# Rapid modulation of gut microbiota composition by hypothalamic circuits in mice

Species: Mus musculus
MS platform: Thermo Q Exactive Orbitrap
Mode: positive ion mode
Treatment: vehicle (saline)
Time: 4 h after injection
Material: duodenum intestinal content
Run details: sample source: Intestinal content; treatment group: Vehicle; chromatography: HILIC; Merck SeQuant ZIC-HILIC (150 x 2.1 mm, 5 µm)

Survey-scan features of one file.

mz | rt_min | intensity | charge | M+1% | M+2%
139.1117 | 5.72 | 6.0e4 | - | - | -
303.0708 | 5.72 | 4.8e4 | - | - | -
416.3002 | 5.72 | 3.2e4 | - | - | -
480.2771 | 5.77 | 1.1e6 | 1 | 30 | -
498.2879 | 5.77 | 7.7e5 | - | - | -
190.0498 | 5.77 | 3.4e5 | - | - | -
842.6251 | 5.77 | 1.0e5 | 1 | 46 | -
414.2848 | 5.77 | 1.0e5 | - | - | -
228.1593 | 5.77 | 9.1e4 | - | - | -
133.3296 | 5.77 | 8.4e4 | - | - | -
721.3385 | 5.77 | 5.7e4 | - | - | -
169.1334 | 5.77 | 5.4e4 | - | - | -
188.0917 | 5.77 | 4.9e4 | - | - | -
123.0916 | 5.77 | 4.2e4 | - | - | -
151.0864 | 5.77 | 4.1e4 | - | - | -
500.2941 | 5.77 | 3.9e4 | - | - | -
148.0967 | 5.77 | 3.6e4 | - | - | -
463.2695 | 5.77 | 3.2e4 | - | - | -
593.3332 | 5.82 | 3.5e5 | - | - | -
492.1860 | 5.82 | 3.3e5 | 1 | 24 | -
119.1382 | 5.82 | 1.3e5 | - | - | -
591.3175 | 5.82 | 7.8e4 | - | - | -
116.1070 | 5.82 | 6.3e4 | - | - | -
130.1226 | 5.82 | 6.2e4 | - | - | -
427.1317 | 5.82 | 6.2e4 | - | - | -
575.3714 | 5.82 | 5.2e4 | - | - | -
206.1023 | 5.82 | 3.5e4 | - | - | -
190.0974 | 5.88 | 1.3e6 | 1 | 10 | -
176.1281 | 5.88 | 5.2e5 | - | - | -
114.1277 | 5.88 | 4.9e5 | - | - | -
410.1046 | 5.88 | 4.7e5 | 1 | 15 | 10
174.1488 | 5.88 | 3.9e5 | - | - | -
264.1591 | 5.88 | 2.0e5 | - | - | -
496.2721 | 5.93 | 4.5e5 | - | - | -
83.0806 | 5.93 | 2.7e5 | - | - | -
210.0551 | 5.93 | 1.6e5 | - | - | -
233.1646 | 5.93 | 6.3e4 | - | - | -
260.1240 | 5.93 | 4.9e4 | - | - | -
771.3788 | 5.93 | 3.8e4 | - | - | -
88.1119 | 5.99 | 1.6e6 | - | - | -
116.1070 | 5.99 | 1.3e6 | - | - | -
529.2942 | 5.99 | 7.0e5 | 1 | 34 | -
128.1068 | 5.99 | 6.0e5 | - | - | -
300.2894 | 5.99 | 5.9e5 | - | - | -
156.1383 | 5.99 | 4.5e5 | - | - | -
231.1701 | 5.99 | 1.3e5 | - | - | -
210.0872 | 5.99 | 1.3e5 | - | - | -
512.2672 | 5.99 | 1.0e5 | - | - | -
340.2478 | 5.99 | 9.1e4 | - | - | -
486.3791 | 5.99 | 8.3e4 | - | - | -
274.1105 | 5.99 | 6.7e4 | - | - | -
316.2479 | 6.04 | 1.6e6 | 1 | 17 | -
206.0481 | 6.04 | 1.4e6 | 1 | 7 | 5
146.1175 | 6.04 | 1.2e6 | - | - | -
118.0862 | 6.04 | 1.0e6 | - | - | -
408.3104 | 6.04 | 4.4e5 | 1 | 31 | -
654.3817 | 6.04 | 4.3e5 | 1 | 35 | -
412.3055 | 6.04 | 2.9e5 | 1 | 27 | -
124.0869 | 6.04 | 2.6e5 | - | - | -
373.2735 | 6.04 | 1.8e5 | - | - | -
182.0811 | 6.04 | 1.7e5 | - | - | -
302.3050 | 6.04 | 6.2e4 | - | - | -
194.1288 | 6.04 | 5.9e4 | - | - | -
143.1179 | 6.04 | 5.5e4 | - | - | -
426.3210 | 6.04 | 4.3e4 | - | - | -
188.1645 | 6.04 | 3.7e4 | - | - | -
89.1154 | 6.10 | 1.1e6 | - | - | -
72.0808 | 6.10 | 4.7e5 | - | - | -
444.3681 | 6.10 | 2.9e5 | 1 | 25 | -
286.2738 | 6.10 | 1.7e5 | - | - | -
182.9851 | 6.10 | 1.6e5 | - | - | -
316.2229 | 6.10 | 1.3e5 | - | - | -
141.1134 | 6.10 | 1.1e5 | - | - | -
71.0856 | 6.10 | 9.0e4 | - | - | -
96.0443 | 6.10 | 8.4e4 | - | - | -
123.0854 | 6.10 | 6.8e4 | - | - | -
326.2323 | 6.10 | 6.6e4 | - | - | -
100.1121 | 6.10 | 6.3e4 | - | - | -
158.0812 | 6.10 | 5.5e4 | - | - | -
126.0913 | 6.10 | 4.8e4 | - | - | -
95.0634 | 6.10 | 4.7e4 | - | - | -
112.1120 | 6.10 | 4.5e4 | - | - | -
69.0448 | 6.10 | 4.2e4 | - | - | -
130.0612 | 6.10 | 3.3e4 | - | - | -
386.2896 | 6.15 | 1.8e6 | 1 | 22 | -
302.2322 | 6.15 | 6.5e5 | - | - | -
458.3474 | 6.15 | 4.4e5 | 1 | 27 | -
312.2165 | 6.15 | 2.7e5 | - | - | -
391.1971 | 6.15 | 2.7e5 | - | - | -
410.2897 | 6.15 | 2.2e5 | - | - | -
300.2165 | 6.15 | 2.1e5 | - | - | -
654.3452 | 6.15 | 1.7e5 | - | - | -
144.1019 | 6.15 | 1.4e5 | - | - | -
484.3632 | 6.15 | 1.3e5 | - | - | -
460.2396 | 6.15 | 1.0e5 | - | - | -
329.1814 | 6.15 | 9.1e4 | - | - | -
110.0600 | 6.15 | 5.1e4 | - | - | -
151.0965 | 6.15 | 3.7e4 | - | - | -
156.0767 | 6.15 | 3.3e4 | - | - | -
384.2739 | 6.21 | 9.2e5 | 1 | 23 | -
82.0481 | 6.21 | 6.8e5 | - | - | -
83.0576 | 6.21 | 5.9e5 | - | - | -
79.0291 | 6.21 | 4.6e5 | - | - | -
450.2848 | 6.21 | 2.9e5 | - | - | -
83.0568 | 6.21 | 2.5e5 | - | - | -
249.1078 | 6.21 | 2.0e5 | - | - | -
205.0818 | 6.21 | 2.0e5 | - | - | -
60.0811 | 6.21 | 1.9e5 | - | - | -
574.3132 | 6.21 | 1.7e5 | - | - | -
259.1286 | 6.21 | 1.4e5 | - | - | -
370.2582 | 6.21 | 1.1e5 | - | - | -
227.1388 | 6.21 | 3.7e4 | - | - | -
73.0761 | 6.21 | 3.4e4 | - | - | -
456.3315 | 6.26 | 1.9e6 | 1 | 29 | -
158.1539 | 6.26 | 1.5e6 | 1 | 9 | -
328.3205 | 6.26 | 1.1e6 | 1 | 20 | -
137.0458 | 6.26 | 8.0e5 | - | - | -
60.0447 | 6.26 | 5.6e5 | - | - | -
761.3020 | 6.26 | 3.4e5 | - | - | -
298.2010 | 6.26 | 1.8e5 | - | - | -
131.1624 | 6.26 | 1.2e5 | - | - | -
717.5250 | 6.26 | 8.5e4 | - | - | -
310.3099 | 6.26 | 6.6e4 | - | - | -
162.1488 | 6.26 | 4.5e4 | - | - | -
167.0815 | 6.26 | 3.9e4 | - | - | -
115.0632 | 6.26 | 3.7e4 | - | - | -
142.0862 | 6.32 | 8.2e5 | 1 | 8 | -
286.2009 | 6.32 | 5.6e5 | - | - | -
246.1081 | 6.32 | 1.9e5 | - | - | -
476.3018 | 6.32 | 1.5e5 | - | - | -
248.1312 | 6.32 | 1.3e5 | - | - | -
550.3508 | 6.32 | 5.8e4 | - | - | -
133.0607 | 6.32 | 5.3e4 | - | - | -
192.1018 | 6.32 | 4.6e4 | - | - | -
746.5599 | 6.32 | 3.6e4 | - | - | -
97.0634 | 6.32 | 3.4e4 | - | - | -
166.0723 | 6.37 | 1.4e6 | - | - | -
358.2583 | 6.37 | 7.4e5 | - | - | -
230.1748 | 6.37 | 5.2e5 | - | - | -
142.1226 | 6.37 | 4.2e5 | - | - | -
200.1644 | 6.37 | 3.7e5 | 1 | 15 | -
172.1331 | 6.37 | 1.3e5 | - | - | -
213.1232 | 6.37 | 1.0e5 | - | - | -
526.3137 | 6.37 | 9.9e4 | - | - | -
125.1073 | 6.37 | 7.0e4 | - | - | -
337.2732 | 6.37 | 6.3e4 | - | - | -
105.9534 | 6.37 | 3.5e4 | - | - | -
83.0436 | 6.37 | 3.3e4 | - | - | -
218.1133 | 6.43 | 1.1e6 | - | - | -
282.2787 | 6.43 | 7.6e5 | - | - | -
428.3002 | 6.43 | 7.0e5 | - | - | -
298.2737 | 6.43 | 5.2e5 | - | - | -
201.0868 | 6.43 | 3.6e5 | - | - | -
180.1017 | 6.43 | 2.2e5 | - | - | -
217.1334 | 6.43 | 1.4e5 | - | - | -
804.5886 | 6.43 | 1.3e5 | - | - | -
471.3540 | 6.43 | 1.0e5 | - | - | -
316.3208 | 6.43 | 9.9e4 | - | - | -
159.0763 | 6.43 | 9.0e4 | - | - | -
118.0862 | 6.48 | 8.5e5 | - | - | -
286.2736 | 6.48 | 7.8e5 | - | - | -
302.3049 | 6.48 | 7.3e5 | 1 | 20 | -
60.0446 | 6.48 | 7.1e5 | - | - | -
224.0949 | 6.48 | 5.3e5 | - | - | -
774.5422 | 6.48 | 4.5e5 | 1 | 53 | -
184.0637 | 6.48 | 2.2e5 | - | - | -
398.2900 | 6.48 | 1.6e5 | - | - | -
272.1853 | 6.48 | 1.6e5 | - | - | -
547.3414 | 6.48 | 1.0e5 | - | - | -
280.2633 | 6.48 | 9.6e4 | - | - | -
806.6024 | 6.48 | 7.7e4 | - | - | -
216.1593 | 6.48 | 6.6e4 | - | - | -
126.0209 | 6.48 | 6.0e4 | - | - | -
85.0276 | 6.48 | 4.0e4 | - | - | -
724.5268 | 6.54 | 1.9e6 | 1 | 52 | 11
752.5579 | 6.54 | 1.5e6 | 1 | 48 | 21
102.0662 | 6.54 | 8.8e5 | - | - | -
470.3835 | 6.54 | 6.9e5 | - | - | -
790.5374 | 6.54 | 6.0e5 | 1 | 53 | -
164.0738 | 6.54 | 4.3e5 | - | - | -
316.2115 | 6.54 | 2.7e5 | - | - | -
780.5879 | 6.54 | 2.5e5 | 1 | 53 | -
288.2893 | 6.54 | 2.0e5 | - | - | -
468.3682 | 6.54 | 2.0e5 | - | - | -
144.1382 | 6.54 | 1.4e5 | - | - | -
738.5420 | 6.54 | 7.0e4 | - | - | -
359.1920 | 6.54 | 6.6e4 | - | - | -
764.5217 | 6.59 | 1.7e6 | 1 | 47 | -
130.0862 | 6.59 | 1.6e6 | 1 | 7 | -
442.3523 | 6.59 | 4.9e5 | 1 | 25 | -
217.1545 | 6.59 | 3.6e5 | - | - | -
788.5217 | 6.59 | 2.0e5 | - | - | -
92.0019 | 6.59 | 8.2e4 | - | - | -
782.5685 | 6.65 | 1.0e5 | - | - | -
149.1073 | 6.65 | 5.0e4 | - | - | -
358.2695 | 6.71 | 7.8e5 | - | - | -
440.3367 | 6.71 | 7.2e5 | 1 | 26 | -
122.0963 | 6.71 | 4.8e5 | 1 | 13 | -
700.5268 | 6.71 | 3.7e5 | - | - | -
298.1143 | 6.71 | 2.1e5 | - | - | -
728.5577 | 6.71 | 1.7e5 | - | - | -
738.5055 | 6.71 | 1.5e5 | 1 | 49 | -
796.5838 | 6.71 | 1.4e5 | 1 | 65 | -
782.6028 | 6.71 | 1.3e5 | 1 | 37 | -
61.0286 | 6.71 | 8.6e4 | - | - | -
149.1487 | 6.71 | 4.5e4 | - | - | -
258.1698 | 6.71 | 4.5e4 | - | - | -
130.1590 | 6.76 | 5.0e5 | - | - | -
82.7268 | 6.76 | 3.1e5 | - | - | -
416.3367 | 6.82 | 1.2e6 | 1 | 27 | -
444.3682 | 6.82 | 5.9e5 | 1 | 29 | -
83.0397 | 6.82 | 4.6e5 | - | - | -
730.5370 | 6.82 | 4.0e5 | 1 | 39 | -
414.3211 | 6.82 | 1.2e5 | - | - | -
702.5392 | 6.82 | 1.0e5 | - | - | -
462.2666 | 6.87 | 9.1e5 | 1 | 26 | -
772.5837 | 6.87 | 6.1e5 | 1 | 46 | 12
386.2893 | 6.87 | 4.0e5 | - | - | -
533.2834 | 6.87 | 3.2e5 | - | - | -
533.2918 | 6.87 | 2.7e5 | - | - | -
533.3796 | 6.87 | 1.9e5 | - | - | -
83.0535 | 6.87 | 1.4e5 | - | - | -
730.5720 | 6.87 | 6.7e4 | - | - | -
480.2774 | 6.93 | 1.2e6 | 1 | 27 | -
118.0862 | 6.93 | 8.6e5 | - | - | -
536.3240 | 6.93 | 7.4e5 | 1 | 20 | -
83.0805 | 6.93 | 5.5e5 | - | - | -
72.0808 | 6.93 | 3.7e5 | - | - | -
133.3296 | 6.93 | 2.3e5 | - | - | -
316.2116 | 6.93 | 1.9e5 | - | - | -
392.2541 | 6.93 | 1.6e5 | - | - | -
83.0495 | 6.93 | 1.2e5 | - | - | -
852.5576 | 6.93 | 7.4e4 | - | - | -
133.5804 | 6.93 | 7.2e4 | - | - | -
226.6583 | 6.93 | 7.1e4 | - | - | -
576.3300 | 6.93 | 6.5e4 | - | - | -
127.0502 | 6.93 | 5.6e4 | - | - | -
100.0756 | 6.98 | 1.9e6 | - | - | -
531.3095 | 6.98 | 4.7e5 | - | - | -
550.3512 | 6.98 | 1.4e5 | - | - | -
83.0519 | 6.98 | 1.2e5 | - | - | -
84.0574 | 7.04 | 1.5e6 | - | - | -
279.1700 | 7.04 | 9.8e5 | - | - | -
100.1120 | 7.04 | 5.0e5 | - | - | -
360.2738 | 7.04 | 4.6e5 | - | - | -
443.3226 | 7.04 | 4.5e5 | - | - | -
206.0846 | 7.04 | 3.7e5 | - | - | -
244.1538 | 7.04 | 3.0e5 | - | - | -
310.1466 | 7.04 | 2.9e5 | - | - | -
381.3107 | 7.04 | 1.5e5 | - | - | -
135.0916 | 7.04 | 1.4e5 | - | - | -
167.1178 | 7.04 | 1.2e5 | - | - | -
172.1330 | 7.04 | 1.1e5 | - | - | -
82.0526 | 7.04 | 9.9e4 | - | - | -
200.1642 | 7.04 | 9.5e4 | - | - | -
593.3321 | 7.04 | 8.7e4 | - | - | -
185.1648 | 7.04 | 6.5e4 | - | - | -
109.0716 | 7.04 | 4.7e4 | - | - | -
102.0913 | 7.09 | 1.7e6 | - | - | -
203.1389 | 7.09 | 1.6e6 | 1 | 8 | -
146.0923 | 7.09 | 1.5e6 | - | - | -
60.0447 | 7.09 | 1.2e6 | 1 | 3 | -
346.2219 | 7.09 | 1.1e6 | - | - | -
233.1519 | 7.09 | 7.1e5 | - | - | -
173.0807 | 7.09 | 6.9e5 | - | - | -
85.0277 | 7.09 | 4.5e5 | - | - | -
154.0610 | 7.09 | 2.8e5 | - | - | -
455.3220 | 7.09 | 2.3e5 | - | - | -
152.0647 | 7.09 | 1.7e5 | - | - | -
156.0653 | 7.09 | 1.5e5 | - | - | -
414.2339 | 7.09 | 9.3e4 | - | - | -
106.0523 | 7.09 | 8.7e4 | - | - | -
179.0637 | 7.09 | 7.7e4 | - | - | -
400.2689 | 7.09 | 7.6e4 | - | - | -
216.1594 | 7.09 | 7.5e4 | - | - | -
476.3067 | 7.09 | 6.0e4 | - | - | -
256.2634 | 7.09 | 5.8e4 | - | - | -
195.0877 | 7.09 | 5.6e4 | - | - | -
213.1594 | 7.09 | 5.4e4 | - | - | -
141.0658 | 7.09 | 3.7e4 | - | - | -
130.1590 | 7.14 | 1.7e6 | 1 | 10 | -
332.2433 | 7.14 | 1.4e6 | 1 | 23 | -
144.1019 | 7.14 | 1.2e6 | - | - | -
210.1488 | 7.14 | 1.0e6 | - | - | -
376.2256 | 7.14 | 8.8e5 | 1 | 12 | -
165.1022 | 7.14 | 8.0e5 | 1 | 10 | -
70.0652 | 7.14 | 6.1e5 | - | - | -
402.2844 | 7.14 | 4.2e5 | - | - | -
549.3201 | 7.14 | 3.5e5 | - | - | -
186.1487 | 7.14 | 3.5e5 | - | - | -
785.5798 | 7.14 | 3.2e5 | - | - | -
202.1437 | 7.14 | 3.1e5 | - | - | -
132.1382 | 7.14 | 2.1e5 | - | - | -
173.0920 | 7.14 | 1.9e5 | - | - | -
196.1443 | 7.14 | 1.6e5 | - | - | -
514.3619 | 7.14 | 1.5e5 | - | - | -
489.3072 | 7.14 | 1.3e5 | - | - | -
84.0443 | 7.14 | 1.3e5 | - | - | -
388.2534 | 7.14 | 9.0e4 | - | - | -
306.2787 | 7.14 | 7.7e4 | - | - | -
177.0870 | 7.14 | 7.4e4 | - | - | -
294.2271 | 7.14 | 7.2e4 | - | - | -
153.1022 | 7.14 | 5.8e4 | - | - | -
238.1072 | 7.14 | 5.4e4 | - | - | -
222.1340 | 7.14 | 4.4e4 | - | - | -
112.0869 | 7.14 | 3.6e4 | - | - | -
344.2063 | 7.20 | 1.4e6 | 1 | 17 | -
206.0480 | 7.20 | 2.3e5 | - | - | -
168.1382 | 7.20 | 1.1e5 | - | - | -
89.0708 | 7.20 | 3.9e4 | - | - | -
379.2834 | 7.20 | 3.6e4 | - | - | -
342.2382 | 7.25 | 1.3e6 | 1 | 17 | -
158.0964 | 7.25 | 1.1e6 | - | - | -
116.0706 | 7.25 | 8.7e5 | - | - | -
247.1649 | 7.25 | 7.2e5 | - | - | -
441.3066 | 7.25 | 6.2e5 | 1 | 26 | -
302.1958 | 7.25 | 5.2e5 | - | - | -
88.0392 | 7.25 | 4.6e5 | - | - | -
235.1109 | 7.25 | 4.2e5 | - | - | -
270.1332 | 7.25 | 3.9e5 | - | - | -
114.0912 | 7.25 | 3.4e5 | - | - | -
138.0912 | 7.25 | 3.1e5 | - | - | -
429.3068 | 7.25 | 3.1e5 | - | - | -
174.1124 | 7.25 | 2.6e5 | - | - | -
224.0951 | 7.25 | 2.4e5 | - | - | -
129.1021 | 7.25 | 2.1e5 | - | - | -
288.1915 | 7.25 | 1.9e5 | - | - | -
224.1279 | 7.25 | 1.8e5 | - | - | -
225.0981 | 7.25 | 1.6e5 | - | - | -
182.1539 | 7.25 | 1.1e5 | - | - | -
209.0920 | 7.25 | 1.0e5 | - | - | -
373.2432 | 7.25 | 1.0e5 | - | - | -
140.0705 | 7.25 | 8.1e4 | - | - | -
597.3321 | 7.25 | 7.7e4 | - | - | -
621.3323 | 7.25 | 7.4e4 | - | - | -
532.2941 | 7.25 | 7.1e4 | - | - | -
199.1805 | 7.25 | 7.1e4 | - | - | -
118.1225 | 7.31 | 1.6e6 | 1 | 7 | -
264.1260 | 7.31 | 9.6e5 | - | - | -
230.1385 | 7.31 | 9.4e5 | 1 | 12 | -
138.0421 | 7.31 | 6.4e5 | - | - | -
174.1488 | 7.31 | 5.7e5 | - | - | -
130.0499 | 7.31 | 5.1e5 | - | - | -
812.5430 | 7.31 | 4.4e5 | 1 | 48 | -
88.1120 | 7.31 | 3.3e5 | - | - | -
837.5463 | 7.31 | 2.2e5 | - | - | -
369.3511 | 7.31 | 1.7e5 | - | - | -
115.0502 | 7.31 | 1.6e5 | - | - | -
152.0498 | 7.31 | 1.5e5 | - | - | -
62.0369 | 7.31 | 1.3e5 | - | - | -
372.3103 | 7.31 | 1.1e5 | - | - | -
123.0506 | 7.31 | 9.8e4 | - | - | -
149.0459 | 7.31 | 9.3e4 | - | - | -
344.2273 | 7.31 | 9.2e4 | - | - | -
124.0523 | 7.31 | 9.1e4 | - | - | -
355.2837 | 7.31 | 8.4e4 | - | - | -
132.0655 | 7.31 | 8.2e4 | - | - | -
213.1231 | 7.31 | 6.5e4 | - | - | -
170.1175 | 7.31 | 5.8e4 | - | - | -
377.3240 | 7.31 | 5.7e4 | - | - | -
145.1083 | 7.31 | 5.6e4 | - | - | -
270.0848 | 7.36 | 1.3e6 | - | - | -
202.0974 | 7.36 | 6.8e5 | - | - | -
162.0581 | 7.36 | 4.9e5 | - | - | -
99.0916 | 7.36 | 3.0e5 | - | - | -
113.0345 | 7.36 | 3.0e5 | - | - | -
475.2911 | 7.36 | 2.6e5 | - | - | -
170.0924 | 7.36 | 2.0e5 | - | - | -
331.2415 | 7.36 | 2.0e5 | - | - | -
256.1177 | 7.36 | 1.4e5 | - | - | -
197.0920 | 7.36 | 7.7e4 | - | - | -
92.0024 | 7.36 | 7.3e4 | - | - | -
171.0763 | 7.36 | 6.2e4 | - | - | -
114.0549 | 7.36 | 6.1e4 | - | - | -
243.1699 | 7.36 | 5.2e4 | - | - | -
72.0444 | 7.36 | 4.2e4 | - | - | -
497.1333 | 7.42 | 8.4e5 | - | - | -
265.1543 | 7.42 | 7.5e5 | - | - | -
112.0505 | 7.42 | 6.2e5 | - | - | -
514.1598 | 7.42 | 4.6e5 | - | - | -
210.1123 | 7.42 | 3.6e5 | - | - | -
170.0810 | 7.42 | 2.8e5 | - | - | -
187.1077 | 7.42 | 1.7e5 | - | - | -
123.0599 | 7.42 | 7.7e4 | - | - | -
222.1487 | 7.42 | 6.6e4 | - | - | -
400.2182 | 7.42 | 6.0e4 | - | - | -
81.0643 | 7.42 | 5.3e4 | - | - | -
137.0706 | 7.42 | 4.9e4 | - | - | -
152.0705 | 7.47 | 9.3e5 | - | - | -
788.5426 | 7.47 | 8.3e5 | 1 | 45 | 12
151.0865 | 7.47 | 3.8e5 | - | - | -
181.0971 | 7.47 | 6.4e4 | - | - | -
195.1128 | 7.47 | 6.3e4 | - | - | -
103.0695 | 7.47 | 6.1e4 | - | - | -
222.0970 | 7.53 | 1.8e6 | - | - | -
204.0866 | 7.53 | 1.2e6 | - | - | -
350.1011 | 7.53 | 1.1e6 | 1 | 13 | -
190.1436 | 7.53 | 3.9e5 | - | - | -
186.0760 | 7.53 | 3.3e5 | - | - | -
126.0549 | 7.53 | 2.6e5 | - | - | -
